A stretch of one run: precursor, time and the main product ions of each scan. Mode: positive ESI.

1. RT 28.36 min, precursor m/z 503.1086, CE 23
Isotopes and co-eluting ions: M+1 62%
<mass>497.466 421.367 418.859 415.038 324.113 318.097 299.062 281.051 243.802 202.066 149.045 143.158 128.000</mass>
<I>22 24 24 100 22 24 97 28 22 43 52 21 25</I>

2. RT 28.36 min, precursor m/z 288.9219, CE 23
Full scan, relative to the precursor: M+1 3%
<mass>220.935 209.917 119.072 90.977 76.042 72.095 53.003</mass>
<I>100 20 19 73 25 20 22</I>

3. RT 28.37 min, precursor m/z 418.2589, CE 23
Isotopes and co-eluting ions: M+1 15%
<mass>267.014 265.275 203.085 191.955 163.014 97.003</mass>
<I>24 20 100 19 19 23</I>

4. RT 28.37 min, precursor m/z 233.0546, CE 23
<mass>233.054 202.814 88.978</mass>
<I>100 12 20</I>

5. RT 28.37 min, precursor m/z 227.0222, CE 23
<mass>192.859 161.524 141.682 120.280 100.653 91.618 83.021 81.436 76.283 65.892</mass>
<I>83 100 90 92 86 91 100 99 80 89</I>

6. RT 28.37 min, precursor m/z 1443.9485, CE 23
<mass>895.340 865.495 686.346 679.536 555.566 432.086 405.203 339.918 202.089 181.044</mass>
<I>58 59 73 58 56 58 54 54 100 54</I>

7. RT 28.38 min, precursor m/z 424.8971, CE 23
<mass>243.801 227.783 203.071 146.125 113.926 89.041</mass>
<I>96 91 92 100 91 91</I>

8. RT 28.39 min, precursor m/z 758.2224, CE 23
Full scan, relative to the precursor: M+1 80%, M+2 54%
<mass>503.107 499.470 429.089 415.037 369.124 361.653 359.029 355.334 355.070 341.018 338.343 299.062 295.103 290.945 281.052 275.130 239.095 225.043 221.085 167.055 149.045 146.078 141.019 124.103 115.098</mass>
<I>52 4 52 40 5 4 39 3 38 8 4 100 6 3 25 4 20 9 15 7 9 3 4 4 4</I>

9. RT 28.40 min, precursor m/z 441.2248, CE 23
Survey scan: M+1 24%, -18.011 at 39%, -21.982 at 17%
<mass>441.225 288.171 76.999</mass>
<I>100 4 4</I>

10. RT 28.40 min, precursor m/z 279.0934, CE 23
<mass>279.092 271.616 204.690 136.767 79.392 71.730 57.533</mass>
<I>100 22 25 27 23 23 20</I>

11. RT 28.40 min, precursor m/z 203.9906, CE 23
<mass>203.990 88.978</mass>
<I>100 19</I>

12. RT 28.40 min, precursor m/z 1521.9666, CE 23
<mass>1521.975 1452.716 1374.349 855.381 780.808 610.504 430.880 349.907 195.986 156.901</mass>
<I>100 37 44 40 39 35 39 33 36 33</I>

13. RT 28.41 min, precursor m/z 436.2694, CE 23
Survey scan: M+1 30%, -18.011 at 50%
<mass>319.894 291.064 165.069 116.114 78.111 76.064</mass>
<I>98 94 73 89 100 77</I>

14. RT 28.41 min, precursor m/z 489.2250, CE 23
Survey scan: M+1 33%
<mass>489.226 335.662 287.936 257.875 253.839 248.046 238.904 194.910 184.859 157.141 142.001</mass>
<I>100 10 12 10 12 12 10 10 10 9 9</I>

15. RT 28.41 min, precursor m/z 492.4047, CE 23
<mass>399.365 242.347 212.746 179.580 145.368 107.422 90.013 86.323 73.777 72.647 68.192 56.458 52.391</mass>
<I>100 97 85 80 97 80 81 75 87 92 93 83 90</I>

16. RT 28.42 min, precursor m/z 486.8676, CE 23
<mass>313.199 297.123 267.031 252.301 161.914 103.097</mass>
<I>87 100 88 98 87 91</I>

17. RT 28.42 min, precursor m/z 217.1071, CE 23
<mass>217.106 155.070 83.952 54.054</mass>
<I>100 20 14 15</I>

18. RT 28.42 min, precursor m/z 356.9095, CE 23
<mass>326.059 269.413 218.479 202.066 160.656 126.421 98.195 74.741 68.499 64.742 55.885</mass>
<I>68 64 62 100 57 53 55 50 55 55 54</I>

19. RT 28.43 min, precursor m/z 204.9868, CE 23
<mass>204.987 88.978 47.003</mass>
<I>100 14 8</I>

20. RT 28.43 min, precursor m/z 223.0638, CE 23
<mass>223.064 129.944 114.967 103.867 59.073</mass>
<I>100 17 14 13 15</I>

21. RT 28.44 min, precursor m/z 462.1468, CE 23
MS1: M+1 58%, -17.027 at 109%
<mass>301.004 184.195 155.897 120.914 92.910</mass>
<I>90 93 100 94 92</I>

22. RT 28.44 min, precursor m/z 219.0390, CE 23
<mass>219.038 141.067 57.078 55.057</mass>
<I>100 18 18 16</I>

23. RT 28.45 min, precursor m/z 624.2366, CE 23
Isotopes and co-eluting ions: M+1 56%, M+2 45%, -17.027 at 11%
<mass>401.086 295.104 221.084 206.876 79.877</mass>
<I>75 100 89 60 61</I>

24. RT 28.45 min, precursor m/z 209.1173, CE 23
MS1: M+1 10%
<mass>209.117 135.080</mass>
<I>100 76</I>

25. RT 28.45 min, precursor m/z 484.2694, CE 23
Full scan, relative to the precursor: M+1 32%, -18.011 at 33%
<mass>451.836 333.435 186.731 163.580 163.246 113.726 101.820 66.741 51.479</mass>
<I>89 100 85 88 74 79 83 84 91</I>

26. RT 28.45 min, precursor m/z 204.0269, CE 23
<mass>204.027 133.179 88.978</mass>
<I>100 10 13</I>

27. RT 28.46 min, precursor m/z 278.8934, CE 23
<mass>220.188 127.091 50.899</mass>
<I>100 91 88</I>

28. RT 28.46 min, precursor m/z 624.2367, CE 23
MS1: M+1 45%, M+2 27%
<mass>611.538 589.409 278.406 134.552 124.322 89.711 85.333 80.488 79.295 79.292 78.864</mass>
<I>82 96 94 81 100 80 77 79 86 87 82</I>

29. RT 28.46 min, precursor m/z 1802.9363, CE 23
<mass>1170.292 933.900 624.293 537.017 440.623 327.645 204.845 175.647</mass>
<I>92 92 91 100 73 99 78 79</I>

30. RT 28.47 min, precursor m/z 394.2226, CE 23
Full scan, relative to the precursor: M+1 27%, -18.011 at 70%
<mass>298.917 162.838 139.972 74.082</mass>
<I>100 86 98 97</I>

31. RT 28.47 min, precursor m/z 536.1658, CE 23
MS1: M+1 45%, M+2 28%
<mass>503.109 415.037 299.061 281.052 200.098 136.074 80.939 70.992</mass>
<I>39 30 100 17 16 15 18 16</I>

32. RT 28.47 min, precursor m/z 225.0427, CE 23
<mass>225.043 85.101 59.891</mass>
<I>100 20 20</I>

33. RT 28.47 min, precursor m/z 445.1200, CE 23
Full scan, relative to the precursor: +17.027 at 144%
<mass>426.669 359.029 331.843 156.174 115.112</mass>
<I>53 100 71 47 56</I>

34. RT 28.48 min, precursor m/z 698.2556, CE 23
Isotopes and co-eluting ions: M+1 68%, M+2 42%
<mass>369.121 362.121 295.104 281.051 239.094 221.886 184.206 158.132 106.135</mass>
<I>80 31 100 33 54 34 30 43 33</I>

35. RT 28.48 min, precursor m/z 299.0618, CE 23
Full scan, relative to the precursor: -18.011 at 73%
<mass>299.062 247.064 201.009 105.993 101.848 63.063 52.059</mass>
<I>100 55 56 58 50 51 48</I>

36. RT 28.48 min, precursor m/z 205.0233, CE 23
<mass>205.023 160.106 88.978</mass>
<I>100 8 10</I>

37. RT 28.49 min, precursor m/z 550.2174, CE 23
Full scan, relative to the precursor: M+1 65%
<mass>277.530 202.089 194.163 128.440 109.177 106.514 87.685 79.642 68.880</mass>
<I>55 100 46 47 55 47 47 50 47</I>

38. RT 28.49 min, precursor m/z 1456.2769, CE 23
<mass>1300.741 206.923</mass>
<I>100 89</I>

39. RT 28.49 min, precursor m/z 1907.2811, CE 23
<mass>1868.308 1565.493 1278.059 1251.322 1206.202 854.250 518.699 492.672 486.043 396.292 295.961 262.097 202.089</mass>
<I>62 65 61 59 75 48 56 61 52 52 50 51 100</I>

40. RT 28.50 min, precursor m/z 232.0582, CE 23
<mass>232.058 212.038 166.043 149.160 56.947 51.076</mass>
<I>100 11 12 11 12 13</I>

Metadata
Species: Homo sapiens
MS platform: Thermo Orbitrap Exploris 240
Run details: time: 72 hours post infection; strain: HFF-hTERT fibroblasts; material: cultured fibroblast cells; treatment: mock infection; chromatography: Reversed phase; Phenomenex Kinetex C18 (100 x 2.1mm,2.6um); sample source: Primary human fibroblast cells (HFF)
Dataset: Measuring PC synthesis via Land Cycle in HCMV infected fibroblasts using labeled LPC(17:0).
